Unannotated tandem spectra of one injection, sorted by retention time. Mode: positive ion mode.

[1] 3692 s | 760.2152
over 33%: m/z 184.072 299.060
8 to 33%: m/z 149.044 221.083 281.049 300.060 301.057 341.016 355.068 357.065 359.027 361.024 415.034 417.033

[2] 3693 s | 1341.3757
over 33%: m/z 710.405 1216.254 1281.151
8 to 33%: m/z 854.960

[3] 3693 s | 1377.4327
over 33%: m/z 1136.068 1288.193 1344.580
8 to 33%: m/z 1304.143

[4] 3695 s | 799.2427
over 33%: m/z 183.978 657.643 739.583
8 to 33%: m/z 658.663 740.561 755.593 756.569 781.714
up to 8%: m/z 184.814 615.584 656.839 675.750 780.794 782.630

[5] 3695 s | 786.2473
over 33%: m/z 184.006 726.573
8 to 33%: m/z 602.542 727.583 767.735
up to 8%: m/z 185.090 601.605 603.655 644.679 645.718 725.597 743.583 768.796

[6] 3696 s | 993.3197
over 33%: m/z 493.465 615.576 773.756 829.760 933.745 974.653 975.792
8 to 33%: m/z 603.585 648.740 809.788 905.162 934.848 949.923 951.833

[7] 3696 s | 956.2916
over 33%: m/z 907.321
8 to 33%: m/z 237.127 899.548 900.596 906.471
up to 8%: m/z 238.083 239.080 609.239 683.287 685.307 810.772 905.582 908.142

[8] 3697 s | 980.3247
over 33%: m/z 503.259 599.607 903.282 944.042 961.895 962.896
8 to 33%: m/z 281.088 354.987 429.125 600.545 697.705 916.961 921.661 947.961

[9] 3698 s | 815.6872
over 33%: m/z 184.009
8 to 33%: m/z 185.000 796.713 797.726
up to 8%: m/z 186.094

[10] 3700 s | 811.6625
over 33%: m/z 751.721 752.643
8 to 33%: m/z 184.068 750.879
up to 8%: m/z 627.673 628.635 670.742 753.471 793.782

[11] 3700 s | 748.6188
over 33%: m/z 184.004
8 to 33%: m/z 364.240 607.585
up to 8%: m/z 184.993 385.257 730.633

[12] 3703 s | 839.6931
over 33%: m/z 184.017 779.709 780.675
8 to 33%: m/z 654.618 778.691 821.749
up to 8%: m/z 653.693 655.718 698.760 781.866 792.592

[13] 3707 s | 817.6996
over 33%: m/z 184.072
8 to 33%: m/z 185.076 186.077
up to 8%: m/z 124.999

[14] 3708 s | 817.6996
over 33%: m/z 184.005
8 to 33%: m/z 184.993 185.982 798.795 799.816
up to 8%: m/z 676.585 757.820 758.720

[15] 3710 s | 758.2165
over 33%: m/z 281.076 392.339 429.121 503.186
8 to 33%: m/z 184.083 341.012 355.118 364.286 367.370 415.085 698.480 740.859
up to 8%: m/z 395.434 699.572

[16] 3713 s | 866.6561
over 33%: m/z 183.947
8 to 33%: m/z 681.605
up to 8%: m/z 524.431 683.675 784.648 806.709 807.628 808.614 848.721

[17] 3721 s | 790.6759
over 33%: m/z 184.026
8 to 33%: m/z 185.024 605.611 649.590 772.793
up to 8%: m/z 186.014 747.584 771.808

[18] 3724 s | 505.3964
over 33%: m/z 460.399 487.469
8 to 33%: m/z 195.111 281.166 283.202 341.353 401.365 417.310 442.356 445.486 447.275 469.453 488.515 496.682

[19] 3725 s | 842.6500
over 33%: m/z 657.617
8 to 33%: m/z 183.964 194.937 656.608 783.661 824.763
up to 8%: m/z 184.953 630.633 648.652 655.727 757.678 782.680 784.691 824.087

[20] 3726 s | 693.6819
over 33%: m/z 658.624 675.664 676.610
8 to 33%: m/z 339.336 394.385 436.426 437.342 455.526 552.608 567.488 594.576 633.524 648.672 649.597

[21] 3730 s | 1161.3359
over 33%: m/z 1113.232
8 to 33%: m/z 281.077 355.041 357.063 429.201 430.096 431.138 503.152 1126.797 1127.460
up to 8%: m/z 341.150 447.120 505.177 1111.491

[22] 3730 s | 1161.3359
over 33%: m/z 355.168 429.082 1111.777 1112.453 1126.426
8 to 33%: m/z 281.021 341.040 356.092 430.107 503.110 504.144
up to 8%: m/z 445.116 578.186 651.391

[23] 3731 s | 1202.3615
over 33%: m/z 350.318 507.553 580.827 744.588 767.761 809.299 835.270 835.965 881.028 918.745 1129.087 1143.992 1184.607 1185.295

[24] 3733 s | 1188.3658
over 33%: m/z 354.999 356.093 429.119 430.117 503.239 1112.360 1126.217
8 to 33%: m/z 281.027 324.961 340.984 415.153 445.170 504.161 1111.301

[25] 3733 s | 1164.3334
over 33%: m/z 1115.220
8 to 33%: m/z 355.055 356.190 357.069 429.154 430.190 431.098 1129.299
up to 8%: m/z 281.150 341.117 432.102 433.184 503.201 505.157

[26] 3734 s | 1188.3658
over 33%: m/z 341.080 355.011 429.100 503.174
8 to 33%: m/z 281.030 371.169 445.192 1110.665 1111.462 1125.473
up to 8%: m/z 267.053 576.849 651.169 1048.111

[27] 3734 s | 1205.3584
over 33%: m/z 806.753 901.750 954.951 993.810 994.913 1064.390 1145.792 1159.280
8 to 33%: m/z 251.181 567.285 838.968 883.718 938.984 1187.995

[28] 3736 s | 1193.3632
over 33%: m/z 357.112 430.938 1116.347
8 to 33%: m/z 282.038 343.002 356.205 358.166 429.211 432.121 448.381 505.198 508.161 786.725 1130.344

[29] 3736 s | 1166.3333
over 33%: m/z 114.088 143.961 185.172 224.783 295.960 397.816 452.820 582.766 670.551 672.538

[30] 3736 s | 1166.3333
over 33%: m/z 1116.683 1117.361 1131.420
8 to 33%: m/z 283.174 356.066 357.121 358.221 359.152 431.135 432.190 433.189 1115.789 1130.511 1148.898

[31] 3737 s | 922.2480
over 33%: m/z 237.001
8 to 33%: m/z 311.160 355.070 371.134 429.173
up to 8%: m/z 206.969 281.052 341.053 385.209 445.153 459.142 503.205 533.133 607.107

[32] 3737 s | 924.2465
over 33%: m/z 237.003
8 to 33%: m/z 207.023 237.983 239.086 311.150 371.166 429.103 906.717
up to 8%: m/z 313.199 355.114 357.121 609.153 863.577 892.115

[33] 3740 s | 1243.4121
over 33%: m/z 813.966 1010.133 1188.260 1196.146 1201.922 1209.939 1212.015 1226.408
8 to 33%: m/z 642.534 700.647 851.815 1096.846 1185.693 1199.523

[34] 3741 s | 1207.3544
over 33%: m/z 788.477 813.340 822.739 833.791 842.720 853.616 902.780 1034.980 1175.720 1188.971
8 to 33%: m/z 546.437 586.477 600.595 1190.372

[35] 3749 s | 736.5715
over 33%: m/z 184.072
8 to 33%: m/z 185.076 186.077
up to 8%: m/z 124.999

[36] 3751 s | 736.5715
over 33%: m/z 183.999
8 to 33%: m/z 185.011 185.988
up to 8%: m/z 612.631 691.662 718.498

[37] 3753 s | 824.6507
over 33%: m/z 183.986 683.626
8 to 33%: m/z 764.662 765.633
up to 8%: m/z 639.619 641.626 766.777 805.770 806.731

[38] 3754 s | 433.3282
over 33%: m/z 127.069 141.076 275.087 289.110 320.892 322.900
8 to 33%: m/z 85.069 99.076 149.004 293.148 307.183 415.497
up to 8%: m/z 210.950 416.320

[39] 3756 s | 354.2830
over 33%: m/z 103.046 175.063
8 to 33%: m/z 336.397 337.221

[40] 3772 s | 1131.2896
over 33%: m/z 341.008 355.030 356.102 371.041 372.115 373.075 429.134 445.088 447.090
8 to 33%: m/z 342.046 357.111 430.069 431.151 446.109

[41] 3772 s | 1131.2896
over 33%: m/z 267.067 281.095 341.074 355.068 356.088 371.131 372.122 429.076 430.107 445.131 446.176
8 to 33%: m/z 324.997 341.975 519.149

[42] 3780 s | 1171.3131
over 33%: m/z 1112.217 1113.577 1126.926 1128.022 1154.111 1155.103
8 to 33%: m/z 795.773 863.704 908.492 916.813 1012.155 1042.132 1083.968 1110.307

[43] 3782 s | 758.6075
over 33%: m/z 184.015 364.267 392.317 420.333
8 to 33%: m/z 339.298 367.321 390.277 395.371 503.094 617.604 699.530 740.628
up to 8%: m/z 281.020 698.546

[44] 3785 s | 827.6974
over 33%: m/z 183.990 809.802
8 to 33%: m/z 686.711 767.660 768.629
up to 8%: m/z 185.027 642.625 647.746 685.694 769.674 783.746 784.743 808.876

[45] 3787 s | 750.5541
over 33%: m/z 184.072 705.496
8 to 33%: m/z 185.076 186.077 579.356 626.580 750.565
up to 8%: m/z 146.981 387.287 453.216

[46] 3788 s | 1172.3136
over 33%: m/z 727.520 1024.367 1156.136 1157.227
8 to 33%: m/z 429.140 785.666 835.887 980.555 1012.743 1033.851 1046.239 1114.209 1115.357 1158.194

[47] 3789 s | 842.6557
over 33%: m/z 183.958 657.620
8 to 33%: m/z 757.672
up to 8%: m/z 184.806 655.644 656.625 701.739 782.687 783.656 784.671 823.911 824.871

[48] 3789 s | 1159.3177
over 33%: m/z 164.998 196.080 248.927 367.813 400.895 400.912 484.293 545.345 705.916 826.994 867.403 996.716 997.723 1144.019

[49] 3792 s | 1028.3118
over 33%: m/z 237.078
8 to 33%: m/z 238.078 239.074
up to 8%: m/z 163.061 223.064 225.049 311.097 602.140

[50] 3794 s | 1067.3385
over 33%: m/z 1008.620 1011.770 1012.700 1050.131 1051.046
8 to 33%: m/z 417.286 757.584 758.618 964.735 980.935 1006.098 1007.166 1009.697 1032.989

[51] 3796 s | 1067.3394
over 33%: m/z 757.633 1011.729 1049.050 1050.112
8 to 33%: m/z 785.784 810.598 825.635 835.764 952.107 964.388 993.880 1006.241 1009.202 1010.066

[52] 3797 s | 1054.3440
over 33%: m/z 977.220 1036.102 1037.074
8 to 33%: m/z 355.139 402.354 403.352 429.099 681.354 812.723 816.786 993.951 994.960 996.038 1018.088

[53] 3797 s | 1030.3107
over 33%: m/z 237.078 238.078 239.074
up to 8%: m/z 111.053 223.062 275.222 300.813 305.735 311.040 440.929 621.686 638.099 735.133 744.079

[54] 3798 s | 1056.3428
over 33%: m/z 651.649 979.425 996.126 1037.999 1038.911
8 to 33%: m/z 280.870 433.916 451.319 735.805 783.678 824.462 885.656 997.293 1024.628

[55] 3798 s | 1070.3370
over 33%: m/z 267.184 355.073 371.114 445.089 1010.046 1052.036 1053.067
8 to 33%: m/z 250.984 280.998 443.430 503.215 652.638 766.663 812.617

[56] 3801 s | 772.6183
over 33%: m/z 184.033 631.693 712.652 713.629
8 to 33%: m/z 197.023 378.406 390.309 392.335 395.381 406.336 727.651 729.587 753.807 754.772

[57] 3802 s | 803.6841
over 33%: m/z 183.979
8 to 33%: m/z 184.981 662.654 759.604 760.588 784.797 785.745 803.688
up to 8%: m/z 185.926 661.690 679.646 744.634

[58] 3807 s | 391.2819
over 33%: m/z 148.960 279.071
8 to 33%: m/z 71.093 113.039 166.952 260.991 373.299
up to 8%: m/z 233.059 374.276

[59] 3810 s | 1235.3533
over 33%: m/z 639.429 837.818 1184.184 1200.158
8 to 33%: m/z 503.364 627.666 823.693 854.859 899.634 949.636 951.687 1143.952 1186.323 1216.970

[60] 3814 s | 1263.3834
over 33%: m/z 355.088 429.010 503.279 1187.460 1246.163
8 to 33%: m/z 341.133 356.164 505.212 544.343 659.778 1032.240 1200.414 1201.246 1201.900

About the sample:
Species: Mus musculus
Mass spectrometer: LTQ Orbitrap Velos Pro
This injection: time: 7 days; material: lung; method: lipidomics LC-MS/MS positive mode, LTQ Orbitrap Velos Pro
Title: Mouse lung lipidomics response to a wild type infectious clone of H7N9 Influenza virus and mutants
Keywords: omics, lipidomics, H7N9
